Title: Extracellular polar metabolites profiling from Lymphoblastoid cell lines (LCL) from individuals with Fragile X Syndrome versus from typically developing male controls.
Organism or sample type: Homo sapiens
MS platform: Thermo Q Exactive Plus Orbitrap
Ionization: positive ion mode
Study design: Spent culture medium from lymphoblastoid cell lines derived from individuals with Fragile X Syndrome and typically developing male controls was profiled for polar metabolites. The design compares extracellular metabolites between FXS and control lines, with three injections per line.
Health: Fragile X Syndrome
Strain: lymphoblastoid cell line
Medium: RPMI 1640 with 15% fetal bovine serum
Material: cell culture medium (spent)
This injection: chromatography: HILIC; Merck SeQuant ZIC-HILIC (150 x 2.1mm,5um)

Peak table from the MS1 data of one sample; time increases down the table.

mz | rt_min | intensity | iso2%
81.070 | 8.69 | 5.8e4 | -
179.126 | 8.69 | 5.0e4 | -
95.086 | 8.69 | 4.7e4 | -
160.097 | 8.69 | 4.5e4 | -
198.088 | 8.71 | 3.7e5 | -
76.040 | 8.71 | 3.4e5 | -
161.128 | 8.71 | 3.3e5 | -
373.015 | 8.71 | 3.2e5 | -
140.986 | 8.71 | 2.1e5 | -
148.051 | 8.71 | 1.8e5 | -
318.084 | 8.71 | 1.6e5 | -
319.080 | 8.71 | 1.5e5 | -
708.510 | 8.71 | 1.3e5 | -
100.040 | 8.71 | 1.1e5 | -
359.049 | 8.71 | 1.1e5 | -
485.289 | 8.71 | 9.5e4 | -
214.099 | 8.71 | 8.9e4 | -
384.114 | 8.71 | 8.9e4 | -
226.037 | 8.71 | 8.4e4 | -
152.082 | 8.71 | 8.3e4 | -
531.350 | 8.71 | 7.8e4 | -
259.190 | 8.71 | 7.6e4 | -
212.084 | 8.71 | 6.9e4 | -
164.082 | 8.71 | 6.8e4 | -
131.056 | 8.71 | 6.7e4 | -
508.099 | 8.71 | 6.7e4 | -
168.065 | 8.71 | 5.2e4 | -
568.183 | 8.71 | 5.1e4 | -
187.108 | 8.71 | 4.9e4 | -
122.081 | 8.74 | 3.5e5 | -
85.029 | 8.74 | 3.1e5 | -
203.114 | 8.74 | 2.5e5 | -
257.128 | 8.74 | 1.6e5 | -
84.042 | 8.74 | 1.5e5 | -
361.046 | 8.74 | 1.3e5 | -
111.069 | 8.74 | 1.1e5 | -
214.012 | 8.74 | 9.2e4 | -
145.097 | 8.74 | 8.2e4 | -
182.084 | 8.74 | 7.9e4 | -
101.060 | 8.74 | 7.3e4 | -
164.128 | 8.74 | 6.8e4 | -
82.053 | 8.74 | 5.9e4 | -
117.074 | 8.74 | 5.7e4 | -
269.026 | 8.74 | 5.2e4 | -
157.074 | 8.76 | 3.0e5 | -
245.006 | 8.76 | 2.0e5 | -
156.070 | 8.76 | 1.8e5 | -
381.031 | 8.76 | 1.0e5 | -
247.002 | 8.76 | 1.0e5 | -
299.036 | 8.76 | 9.4e4 | -
383.040 | 8.76 | 9.1e4 | -
130.057 | 8.76 | 8.4e4 | -
150.076 | 8.76 | 8.2e4 | -
855.809 | 8.76 | 7.2e4 | -
156.042 | 8.76 | 7.0e4 | -
367.164 | 8.76 | 6.9e4 | -
212.212 | 8.76 | 6.7e4 | -
238.118 | 8.76 | 5.7e4 | -
160.152 | 8.76 | 5.6e4 | -
129.139 | 8.76 | 5.2e4 | -
93.045 | 8.79 | 3.1e5 | -
131.034 | 8.79 | 3.1e5 | -
204.134 | 8.79 | 2.4e5 | -
353.028 | 8.79 | 2.2e5 | -
868.365 | 8.79 | 2.0e5 | -
172.116 | 8.79 | 1.6e5 | -
216.063 | 8.79 | 1.5e5 | -
101.035 | 8.79 | 1.4e5 | -
139.011 | 8.79 | 1.4e5 | -
175.119 | 8.79 | 1.4e5 | -
912.663 | 8.79 | 1.3e5 | -
375.010 | 8.79 | 1.1e5 | -
394.996 | 8.79 | 1.0e5 | -
374.012 | 8.79 | 9.7e4 | -
85.042 | 8.79 | 9.0e4 | -
352.030 | 8.79 | 8.8e4 | -
193.028 | 8.79 | 7.4e4 | -
263.073 | 8.79 | 7.1e4 | -
119.058 | 8.79 | 6.4e4 | -
155.081 | 8.79 | 6.3e4 | -
174.087 | 8.79 | 5.5e4 | -
148.066 | 8.81 | 3.9e5 | -
329.148 | 8.81 | 3.1e5 | -
130.054 | 8.81 | 2.1e5 | -
201.017 | 8.81 | 1.6e5 | -
211.056 | 8.81 | 1.5e5 | -
238.045 | 8.81 | 9.2e4 | -
876.877 | 8.81 | 8.0e4 | -
148.076 | 8.81 | 7.6e4 | -
252.048 | 8.81 | 6.7e4 | -
198.124 | 8.81 | 5.5e4 | -
130.098 | 8.83 | 1.1e5 | -
291.118 | 8.83 | 1.1e5 | -
133.134 | 8.83 | 5.1e4 | -
140.070 | 8.83 | 4.6e4 | -
114.074 | 8.83 | 4.1e4 | -
133.097 | 8.86 | 1.3e5 | -
262.050 | 8.86 | 1.2e5 | -
235.129 | 8.86 | 1.1e5 | -
141.066 | 8.86 | 1.0e5 | -
177.100 | 8.86 | 7.2e4 | -
337.017 | 8.88 | 2.3e5 | -
164.092 | 8.88 | 1.8e5 | -
83.022 | 8.88 | 1.6e5 | -
325.049 | 8.88 | 1.4e5 | -
215.114 | 8.88 | 1.3e5 | -
358.999 | 8.88 | 1.3e5 | -
206.055 | 8.88 | 1.2e5 | -
89.108 | 8.88 | 9.6e4 | -
100.051 | 8.88 | 9.2e4 | -
360.994 | 8.88 | 5.5e4 | -
115.087 | 8.91 | 3.1e5 | -
177.062 | 8.91 | 2.9e5 | -
221.025 | 8.91 | 1.6e5 | -
303.067 | 8.91 | 1.5e5 | -
188.996 | 8.91 | 1.2e5 | -
220.067 | 8.91 | 1.1e5 | -
347.043 | 8.91 | 1.0e5 | -
160.073 | 8.91 | 7.0e4 | -
158.093 | 8.91 | 5.7e4 | -
347.030 | 8.91 | 5.0e4 | -
108.081 | 8.91 | 4.4e4 | -
144.065 | 8.93 | 2.7e5 | -
116.034 | 8.93 | 1.5e5 | -
232.986 | 8.93 | 1.3e5 | -
272.017 | 8.93 | 1.0e5 | -
231.988 | 8.93 | 7.9e4 | -
912.862 | 8.93 | 6.7e4 | -
252.144 | 8.93 | 5.7e4 | -
367.120 | 8.93 | 5.6e4 | -
181.014 | 8.93 | 5.3e4 | -
259.140 | 8.93 | 5.0e4 | -
193.097 | 8.93 | 4.6e4 | -
71.069 | 8.93 | 4.6e4 | -
274.013 | 8.93 | 4.4e4 | -
181.097 | 8.93 | 4.1e4 | -
187.001 | 8.95 | 3.2e5 | -
230.991 | 8.95 | 3.0e5 | -
323.001 | 8.95 | 2.1e5 | -
74.024 | 8.95 | 1.4e5 | -
227.010 | 8.95 | 1.3e5 | -
289.051 | 8.95 | 1.1e5 | -
230.023 | 8.95 | 1.0e5 | -
324.997 | 8.95 | 8.6e4 | -
346.979 | 8.95 | 6.1e4 | -
182.022 | 8.95 | 5.4e4 | -
153.139 | 8.95 | 4.1e4 | -
228.027 | 8.98 | 2.6e5 | -
344.983 | 8.98 | 1.5e5 | -
311.033 | 8.98 | 1.2e5 | -
709.513 | 8.98 | 4.4e4 | -
333.027 | 9.00 | 9.5e4 | -
197.041 | 9.00 | 9.0e4 | -
219.023 | 9.00 | 8.7e4 | -
366.965 | 9.00 | 6.6e4 | -
113.103 | 9.00 | 4.5e4 | -
217.988 | 9.00 | 4.4e4 | -
99.100 | 9.00 | 4.2e4 | -
241.129 | 9.03 | 1.1e5 | -
199.990 | 9.03 | 8.9e4 | -
252.973 | 9.03 | 7.7e4 | -
153.066 | 9.03 | 6.9e4 | -
254.020 | 9.03 | 3.3e4 | -
192.032 | 9.05 | 4.6e4 | -
166.097 | 9.05 | 4.4e4 | -
113.112 | 9.05 | 4.3e4 | -
163.098 | 9.05 | 3.8e4 | -
155.081 | 9.05 | 3.8e4 | -
140.069 | 9.05 | 3.7e4 | -
167.118 | 9.05 | 3.6e4 | -
262.038 | 9.08 | 1.6e5 | -
855.811 | 9.08 | 5.1e4 | -
186.008 | 9.08 | 3.9e4 | -
165.102 | 9.10 | 4.1e4 | -
358.233 | 9.10 | 3.3e4 | -
324.216 | 9.10 | 2.7e4 | -
289.976 | 9.12 | 7.9e4 | -
351.212 | 9.12 | 5.9e4 | -
211.028 | 9.12 | 4.6e4 | -
123.092 | 9.12 | 3.8e4 | -
159.100 | 9.12 | 3.8e4 | -
178.035 | 9.12 | 3.8e4 | -
136.112 | 9.12 | 3.7e4 | -
146.027 | 9.12 | 3.5e4 | -
165.051 | 9.12 | 3.1e4 | -
170.129 | 9.12 | 2.7e4 | -
184.980 | 9.15 | 1.3e5 | -
277.028 | 9.15 | 1.2e5 | -
200.040 | 9.15 | 4.9e4 | -
332.331 | 9.15 | 4.1e4 | -
142.142 | 9.15 | 3.9e4 | -
183.149 | 9.15 | 3.9e4 | -
95.086 | 9.15 | 3.8e4 | -
255.046 | 9.17 | 2.6e5 | -
223.056 | 9.17 | 1.4e5 | -
162.998 | 9.17 | 1.4e5 | -
222.022 | 9.17 | 1.3e5 | -
117.960 | 9.17 | 6.0e4 | -
182.029 | 9.17 | 5.6e4 | -
160.152 | 9.17 | 5.4e4 | -
